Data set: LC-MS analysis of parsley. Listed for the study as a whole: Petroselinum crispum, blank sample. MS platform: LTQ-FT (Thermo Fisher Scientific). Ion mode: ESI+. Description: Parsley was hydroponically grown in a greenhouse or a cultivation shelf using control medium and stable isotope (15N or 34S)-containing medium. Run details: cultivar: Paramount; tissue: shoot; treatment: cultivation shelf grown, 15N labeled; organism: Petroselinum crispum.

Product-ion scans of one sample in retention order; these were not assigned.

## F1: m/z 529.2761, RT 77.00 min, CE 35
strong (>30%): 365.310
weak (<5%): 455.360

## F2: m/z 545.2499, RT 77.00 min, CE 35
strong (>30%): 527.360 526.554 470.717 381.276
medium (5-30%): 515.269 513.775 509.528 502.969 501.000 499.341 482.460 472.335 471.444 453.663 447.103 411.437 365.246 329.277 310.257 307.326 303.357 291.035

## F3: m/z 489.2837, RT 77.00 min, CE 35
strong (>30%): 472.385 471.326 326.407 325.266
medium (5-30%): 308.249 307.269 290.253 289.265 269.114 252.224 251.195 234.210 233.161 222.014 221.041 216.139 215.134 148.100 146.985
weak (<5%): 454.333 453.340 165.020

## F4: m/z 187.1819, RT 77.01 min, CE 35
strong (>30%): 117.006
medium (5-30%): 145.037 89.053
weak (<5%): 187.184 159.144 98.972 74.979 71.043

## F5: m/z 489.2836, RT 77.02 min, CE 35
strong (>30%): 471.327 325.256
medium (5-30%): 307.240 289.292 251.189 233.187 221.060 215.212 147.035
weak (<5%): 453.361 443.410 271.329 269.248 187.127 169.102 165.056 151.099

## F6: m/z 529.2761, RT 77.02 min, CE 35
strong (>30%): 365.287
weak (<5%): 455.395 366.287

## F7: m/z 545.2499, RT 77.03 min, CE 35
strong (>30%): 527.771 526.979 515.093 508.394 500.993 481.440 471.423 307.369 271.220
medium (5-30%): 535.406 526.048 503.308 499.320 485.377 473.445 468.705 466.365 440.231 437.012 411.765 365.301 350.967

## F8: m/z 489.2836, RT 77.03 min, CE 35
strong (>30%): 472.344 471.348 326.252 325.285 221.129
medium (5-30%): 453.336 307.247 290.283 289.255 269.108 252.290 251.152 234.247 233.115 222.130 216.222 215.111 146.931
weak (<5%): 443.341 308.315 235.213 148.020

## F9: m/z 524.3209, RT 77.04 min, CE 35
strong (>30%): 507.422 506.510 505.459 493.270 489.279 488.511 479.407 410.342
medium (5-30%): 482.920 477.310 473.993 466.399 463.406 417.940 409.185 391.083 365.079 352.137 327.355 325.333 241.301 219.220

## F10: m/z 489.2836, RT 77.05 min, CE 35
strong (>30%): 471.381 325.295
medium (5-30%): 453.332 307.208 289.287 251.169 233.187 221.059 215.108 146.933
weak (<5%): 443.376 271.250 269.102 253.146 235.265 217.252 173.128 165.073 159.112 151.173 149.141 145.101

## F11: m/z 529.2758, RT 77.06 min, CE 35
strong (>30%): 365.293
weak (<5%): 511.352 455.408 366.379

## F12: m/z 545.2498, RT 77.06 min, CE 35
strong (>30%): 527.659 526.943 526.191 509.482 499.135 471.394 453.398 381.324
medium (5-30%): 501.450 500.151 480.721 473.177 469.483 455.198 427.153 373.265 369.816 357.261 316.359 307.213 266.327 265.227
